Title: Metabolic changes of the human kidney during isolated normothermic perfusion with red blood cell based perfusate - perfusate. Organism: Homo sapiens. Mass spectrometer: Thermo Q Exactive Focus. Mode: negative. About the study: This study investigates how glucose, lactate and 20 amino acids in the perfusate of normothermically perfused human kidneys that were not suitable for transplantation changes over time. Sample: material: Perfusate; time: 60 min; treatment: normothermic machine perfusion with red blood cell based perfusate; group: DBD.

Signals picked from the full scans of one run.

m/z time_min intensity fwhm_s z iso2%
345.281 2.00 3.5e5 2 1 -
224.062 2.00 3.3e5 3 2 -
267.233 2.00 3.3e5 3 1 -
111.020 2.00 2.9e5 18 - -
253.217 2.01 2.5e6 2 1 -
269.248 2.01 9.2e5 3 1 -
225.007 2.01 3.1e5 3 - -
217.061 2.01 2.8e5 8 - -
255.233 2.01 4.8e7 2 1 1
87.009 2.01 4.2e6 8 1 -
351.220 2.01 2.4e6 2 1 1
291.209 2.01 8.1e5 2 1 33
119.947 2.01 6.1e5 18 - -
315.253 2.01 6.1e5 2 1 101
278.994 2.01 3.5e5 3 - -
254.371 2.02 2.2e7 2 1 1
253.365 2.02 4.8e6 2 - -
322.055 2.02 3.4e6 9 1 36
227.201 2.02 2.7e6 2 1 -
241.217 2.02 1.4e6 2 1 -
94.980 2.02 9.7e5 8 - -
151.051 2.02 9.2e5 3 1 -
350.358 2.02 8.7e5 2 1 -
314.392 2.02 6.3e5 2 1 43
252.358 2.02 5.6e5 2 - -
115.040 2.02 3.4e5 9 - -
132.954 2.02 3.2e5 8 - -
130.957 2.02 8.8e5 8 - -
78.919 2.02 8.1e5 8 - -
199.170 2.03 5.4e5 3 1 -
380.013 2.03 3.2e5 7 - -
277.144 2.04 1.4e6 2 1 -
171.139 2.05 8.3e5 4 1 -
157.123 2.06 7.3e6 4 1 -
129.056 2.06 3.9e6 6 1 -
293.175 2.06 3.6e5 4 1 -
143.107 2.07 1.2e7 6 1 -
194.905 2.14 2.5e6 96 - -
195.905 2.14 4.2e5 95 1 -
101.061 2.14 2.9e5 12 - -
129.092 2.14 8.2e5 10 1 -
141.092 2.20 8.4e5 12 1 -
187.134 2.26 7.7e5 15 1 -
132.868 2.27 7.7e5 70 - -
134.865 2.27 5.7e5 66 - -
136.034 2.29 3.2e5 10 - -
115.076 2.30 8.2e5 21 - -
343.025 2.54 3.9e5 38 1 -
353.160 2.64 5.8e5 16 1 3
195.079 2.71 1.2e6 39 - -
197.076 2.72 3.7e5 40 - -
171.008 2.92 1.9e6 21 - -
124.991 2.94 3.7e5 43 - -
279.038 3.04 7.6e5 24 - -
92.025 3.20 3.2e5 28 - -
135.031 3.21 2.6e7 29 1 -
151.026 3.21 7.6e6 27 1 -
171.008 3.22 7.1e6 30 1 34
136.028 3.22 3.1e5 28 - -
208.934 3.33 5.4e5 58 - -
94.925 3.35 8.5e5 120 - -
330.918 3.35 3.9e5 46 - -
108.920 3.37 2.8e5 44 - -
142.973 3.38 2.7e6 48 - -
72.943 3.38 1.2e6 53 - -
92.928 3.38 1.3e6 121 - -
125.946 3.38 4.8e5 46 - -
87.972 3.41 9.3e5 49 - -
89.969 3.41 7.1e5 49 - -
70.946 3.42 1.5e6 52 - -
140.976 3.43 2.7e6 46 - -
195.976 3.43 1.8e6 43 - -
193.979 3.43 1.3e6 41 - -
144.970 3.43 9.6e5 45 - -
197.973 3.43 8.4e5 43 - -
369.155 3.43 3.5e5 90 - -
123.949 3.45 4.8e5 48 - -
252.941 3.46 4.1e5 49 - -
198.954 3.46 3.6e5 47 - -
158.939 3.46 1.5e6 57 - -
164.839 3.51 5.9e5 93 - -
220.971 3.51 5.8e5 69 - -
162.842 3.55 5.8e5 93 - -
216.853 3.58 4.0e5 16 - -
131.035 3.59 3.1e5 9 - -
96.970 3.61 1.2e6 133 - -
148.028 3.62 5.7e6 32 1 36
98.967 3.62 4.6e5 131 - -
174.964 3.62 5.2e5 15 1 38
238.912 3.63 4.7e5 57 - -
160.935 3.64 2.4e6 34 - -
159.939 3.64 6.9e5 106 - -
131.035 3.65 6.5e5 4 - -
165.019 3.67 1.2e6 25 1 -
87.045 3.67 3.1e5 34 1 -
131.035 3.69 6.9e5 11 1 -
131.071 3.74 4.5e6 22 - -
261.087 3.74 2.9e5 28 - -
146.046 3.74 2.8e5 72 - -
136.891 3.80 7.6e6 90 - -
135.894 3.81 2.7e6 84 - -
134.895 3.88 2.6e7 93 - -
137.891 3.91 6.9e5 72 1 -
175.047 3.94 5.1e5 32 - -
132.900 4.00 1.5e6 90 - -
112.051 4.00 1.5e7 31 1 -
146.966 4.07 2.5e6 96 - -
125.024 4.08 3.7e5 33 1 -
119.947 4.10 4.8e5 63 - -
117.004 4.19 3.6e5 364 - -
178.051 4.25 3.6e6 50 1 -
146.028 4.54 2.8e5 42 - -
267.073 4.94 3.5e5 48 - -
161.913 5.29 4.2e5 149 - -
135.894 5.35 3.9e5 29 - -
147.092 5.36 1.1e6 372 - -
158.072 5.36 8.4e5 451 - -
214.135 5.36 3.2e5 556 - -
376.110 5.47 3.9e5 56 - -
91.028 5.48 4.3e5 54 - -
185.012 5.50 3.0e5 54 - -
201.038 5.50 1.2e6 45 1 1
187.042 5.54 1.9e7 45 1 -
186.045 5.54 4.3e6 45 - -
89.024 5.59 7.3e7 55 1 -
200.119 5.61 6.3e5 574 - -
146.983 5.61 3.8e5 66 - -
186.103 5.65 2.1e6 430 - -
171.027 5.65 8.4e5 66 - -
243.899 6.54 5.4e5 144 - -
109.040 6.57 3.4e5 308 - -
103.040 6.69 1.1e6 48 - -
216.853 6.85 5.9e5 182 - -
269.088 7.32 4.5e5 98 1 -
73.029 7.36 7.7e5 193 - -
277.073 7.37 6.6e5 41 - -
194.906 7.44 1.3e6 69 - -
186.103 7.55 1.7e6 204 - -
225.061 7.65 6.4e5 36 1 -
278.981 7.70 2.3e6 48 - -
215.033 7.73 8.6e6 46 - -
217.030 7.73 2.7e6 47 - -
367.105 7.75 1.1e6 27 1 -
180.059 7.78 7.0e5 57 - -
243.055 7.78 2.8e5 42 - -
216.036 7.80 5.3e5 42 - -
222.076 7.80 4.1e5 41 1 -
159.939 7.80 3.0e5 129 - -
366.108 7.80 2.9e5 28 - -
179.056 7.81 1.1e7 58 - -
239.077 7.81 6.7e6 56 - -
242.051 7.81 4.3e6 50 - -
246.121 7.81 4.0e5 60 - -
135.971 7.81 3.6e5 275 - -
113.024 7.82 7.1e5 58 - -
101.024 7.83 7.2e5 64 - -
160.935 7.83 7.6e5 138 - -
71.014 7.84 2.9e5 31 - -
359.119 7.85 7.0e5 36 1 -
71.014 7.87 2.9e5 3 - -
143.035 7.88 7.3e5 60 - -
158.939 7.88 1.0e6 77 - -
240.080 7.88 5.8e5 54 - -
161.045 7.92 1.2e6 60 - -
71.014 7.94 2.8e5 3 - -
71.014 7.98 2.8e5 2 - -
167.021 7.98 5.0e6 16 1 -
335.049 7.99 3.2e5 11 1 -
121.031 8.02 6.1e5 284 - -
370.124 8.03 3.2e5 35 - -
182.032 8.03 2.9e5 17 1 -
84.009 8.07 3.6e5 86 - -
369.120 8.08 2.5e6 37 - -
368.124 8.08 6.2e5 37 - -
237.077 8.11 3.1e5 19 1 -
271.103 8.13 4.0e5 24 1 -
266.088 8.16 3.5e5 28 - -
245.070 8.22 5.0e5 30 - -
183.075 8.23 4.2e5 30 - -
163.061 8.23 3.6e5 27 - -
181.071 8.25 3.7e7 32 1 -
285.045 8.25 6.5e5 52 - -
244.067 8.26 7.5e6 32 - -
241.093 8.26 4.0e6 30 1 2
372.139 8.26 7.6e5 21 - -
280.997 8.26 5.1e5 30 - -
146.046 8.26 8.5e5 13 1 -
217.048 8.27 1.2e7 35 1 31
279.089 8.27 5.1e5 31 - -
227.077 8.28 3.9e5 19 1 -
128.035 8.29 2.5e6 8 1 1
371.136 8.30 5.8e6 23 - -
370.140 8.30 1.5e6 21 - -
310.114 8.30 6.1e5 7 1 -
171.066 8.39 8.4e5 8 1 -
164.071 8.39 2.1e6 29 1 -
367.135 8.40 3.9e5 8 1 -
185.056 8.40 2.8e6 9 1 1
103.003 8.45 7.6e5 17 - -
130.087 8.62 5.1e6 27 1 -
123.021 8.67 4.5e5 32 - -
132.868 8.71 1.4e6 157 - -
134.865 8.71 1.4e6 135 - -
136.863 8.72 3.5e5 142 - -
203.082 8.88 1.3e6 15 - -
128.035 8.96 5.4e5 14 1 -
176.093 8.99 8.3e5 19 - -
148.044 9.07 9.4e5 21 - -
185.056 9.27 5.7e5 15 - -
180.066 9.46 2.2e6 17 - -
116.072 9.50 1.6e6 20 1 -
124.007 9.52 3.5e6 15 1 4
208.985 9.53 5.3e5 14 1 -
187.097 9.65 2.8e5 11 - -
114.056 9.67 8.7e5 15 1 -
146.966 9.72 1.9e6 83 - -
127.001 9.77 6.9e5 59 1 -
128.035 9.79 3.9e5 63 - -
156.991 9.84 4.9e5 108 - -
146.046 9.85 1.8e6 78 1 -
105.019 9.90 3.4e5 26 - -
172.958 9.91 3.4e5 99 - -
141.017 9.94 1.3e7 105 1 -
105.019 9.97 3.4e5 3 1 -
105.019 9.99 3.5e5 3 1 -
135.030 10.01 3.0e5 22 - -
234.975 10.05 4.0e5 66 - -
105.019 10.05 3.3e5 3 - -
123.021 10.12 1.0e6 31 1 -
179.056 10.13 1.0e6 23 1 -
105.019 10.15 3.2e5 4 - -
239.077 10.16 1.1e6 19 - -
242.051 10.16 4.9e5 20 - -
105.019 10.24 3.0e5 6 - -
105.019 10.34 3.0e5 36 - -
135.030 10.37 3.2e5 16 - -
88.040 10.41 4.8e6 14 1 -
115.921 10.41 5.0e5 14 - -
159.077 10.45 4.7e5 19 - -
118.051 10.46 1.4e6 14 1 -
121.029 10.47 5.5e5 85 - -
166.022 10.49 2.9e5 39 - -
165.019 10.54 3.3e6 40 - -
194.906 10.57 1.3e6 133 - -
217.108 10.64 5.1e5 23 1 -
94.980 10.67 8.9e5 146 - -
187.097 10.70 4.2e5 14 1 -
247.990 10.71 3.2e5 74 - -
299.024 10.71 4.9e5 8 1 4
389.038 10.71 2.8e5 7 1 -
145.014 10.72 8.2e5 16 1 -
195.051 10.74 2.3e7 10 1 1
232.046 10.77 2.8e5 11 1 -
399.094 10.78 1.7e6 7 1 3
294.976 10.78 6.4e5 7 1 -
398.098 10.78 4.1e5 7 - -
391.109 10.79 6.9e5 5 1 4
561.147 10.81 1.5e6 9 - -
553.161 10.81 5.2e5 7 1 4
145.062 10.82 5.2e5 13 - -
560.151 10.82 3.6e5 9 - -
104.035 10.83 1.3e6 13 1 -
131.046 10.83 3.9e5 14 - -
562.151 10.83 2.8e5 10 - -
457.028 10.84 8.4e5 16 1 -
644.188 10.85 3.9e5 16 1 11
357.103 10.86 4.5e7 18 1 3
715.212 10.86 9.3e5 10 1 -
439.106 10.86 3.3e5 16 1 5
173.009 10.87 9.7e6 14 1 1
103.003 10.87 3.3e5 22 - -
111.009 10.87 3.1e5 13 1 -
129.019 10.87 3.0e6 13 - -
88.040 10.89 2.7e5 2 - -
103.003 10.89 3.2e5 1 - -
352.996 10.90 1.5e6 11 1 52
723.198 10.90 5.1e5 12 1 10
356.992 10.90 4.8e5 10 1 4
85.029 10.92 4.6e5 10 - -
706.110 10.93 4.3e5 10 1 -
173.496 10.94 4.9e5 9 - -
94.990 10.94 8.3e5 23 - -
348.001 10.95 1.8e7 12 - -
705.111 10.98 3.2e5 9 - -
347.002 10.99 1.4e7 11 - -
348.998 10.99 5.7e6 10 1 12
455.070 10.99 5.1e6 5 1 3
172.998 10.99 2.9e6 11 - -
173.995 10.99 1.1e6 10 2 -
293.018 11.00 4.6e5 5 1 6
351.997 11.00 3.9e5 10 - -
133.014 11.01 2.9e5 11 - -
156.084 11.01 6.1e5 10 - -
157.091 11.02 5.6e6 10 - -
146.046 11.02 2.7e6 13 - -
313.052 11.08 9.8e6 7 1 12
389.050 11.08 4.5e6 12 1 2
156.022 11.09 2.9e6 7 2 -
391.008 11.09 1.5e6 18 - -
157.021 11.09 3.8e5 8 2 -
96.960 11.10 3.7e6 12 - -
215.067 11.11 1.3e6 10 1 -
120.038 11.12 9.1e5 268 - -
291.083 11.13 3.6e7 16 - -
293.087 11.13 5.7e5 16 - -
133.050 11.13 5.2e5 44 - -
426.997 11.13 4.5e5 9 1 -
87.009 11.13 1.1e6 52 - -
117.019 11.13 5.9e5 15 - -
174.898 11.15 1.3e6 9 - -
172.901 11.15 1.2e6 20 - -
112.985 11.16 4.9e5 280 - -
292.086 11.18 3.9e6 16 - -
464.991 11.18 4.4e5 16 1 88
329.030 11.20 3.9e7 14 1 2
333.022 11.20 7.1e5 14 - -
351.011 11.20 5.3e5 12 1 -
616.115 11.20 4.7e5 13 - -
128.951 11.21 4.3e5 18 - -
164.011 11.22 1.9e7 14 2 -
166.008 11.22 4.9e5 13 2 -
329.531 11.22 3.5e5 10 - -
659.066 11.22 3.2e5 10 1 -
307.554 11.23 3.1e5 12 - -
145.050 11.24 5.3e5 12 1 -
416.096 11.27 3.5e5 11 - -
270.062 11.37 3.3e5 12 1 -
288.072 11.38 1.6e7 12 1 2
387.997 11.38 5.9e5 12 1 -
563.182 11.40 7.4e6 11 1 5
503.161 11.40 3.5e6 10 1 5
347.102 11.40 1.4e6 77 - -
177.040 11.40 3.1e5 36 - -
287.081 11.43 3.0e5 60 - -
601.138 11.49 3.9e5 9 - -
289.104 11.50 3.9e6 10 1 -
389.060 11.50 5.0e5 8 - -
94.980 11.54 1.5e6 44 - -
175.061 11.54 6.3e5 17 - -
216.853 11.54 5.7e5 8 - -
286.078 11.55 4.2e6 67 - -
194.906 11.55 9.5e5 7 - -
455.081 11.55 5.6e5 9 - -
227.005 11.55 3.8e5 120 - -
387.080 11.55 3.0e5 8 1 -
274.872 11.55 2.9e5 5 - -
194.946 11.56 1.1e6 7 - -
366.044 11.56 1.1e6 10 1 8
174.947 11.56 7.8e5 7 - -
178.972 11.56 2.9e5 9 - -
96.969 11.56 1.2e7 14 1 1
196.895 11.56 2.6e6 6 - -
166.983 11.56 7.3e5 126 - -
176.936 11.56 3.3e5 7 - -
180.900 11.57 9.2e5 6 - -
78.959 11.57 8.3e5 8 - -
272.924 11.64 1.0e6 16 - -
235.973 11.64 3.3e5 6 - -
272.933 11.65 4.6e6 10 - -
88.988 11.67 2.6e6 11 - -
533.067 11.67 2.2e6 14 - -
465.068 11.67 4.1e5 8 - -
448.897 11.67 2.3e6 11 1 4
78.958 11.67 1.8e6 4 - -
291.895 11.67 7.1e5 20 - -
202.916 11.69 8.8e5 13 - -
291.083 11.69 6.8e5 16 - -
256.947 11.69 4.9e5 19 - -
175.006 11.69 3.9e5 18 - -
174.893 11.69 1.6e6 2 - -
78.956 11.69 3.2e5 4 - -
534.070 11.70 3.7e5 10 1 -
133.014 11.70 2.8e5 13 - -
80.975 11.70 1.8e6 8 - -
292.892 11.71 5.2e5 19 - -
175.004 11.71 4.4e5 6 - -
234.975 11.71 2.8e5 20 - -
175.016 11.72 1.9e6 15 - -
175.022 11.72 5.4e5 3 - -
371.014 11.72 4.9e5 10 - -
582.803 11.72 4.0e5 9 - -
76.979 11.72 3.0e5 5 - -
175.019 11.72 2.2e6 13 - -
464.036 11.72 6.1e5 22 - -
819.370 11.72 6.0e5 12 - -
350.748 11.72 4.3e5 11 - -
147.030 11.72 3.2e5 13 - -
878.806 11.73 1.7e6 9 - -
528.888 11.73 1.6e6 12 - -
731.390 11.73 6.2e5 12 - -
408.835 11.73 4.8e5 14 - -
175.959 11.73 1.1e7 18 - -
176.960 11.74 1.2e7 18 - -
406.840 11.74 1.1e6 14 - -
407.838 11.74 9.1e5 16 - -
526.884 11.75 4.4e7 14 1 -
191.019 11.75 7.0e6 17 - -
702.846 11.75 6.3e6 11 1 4
372.902 11.75 1.6e6 24 - -
290.897 11.75 1.2e6 21 - -
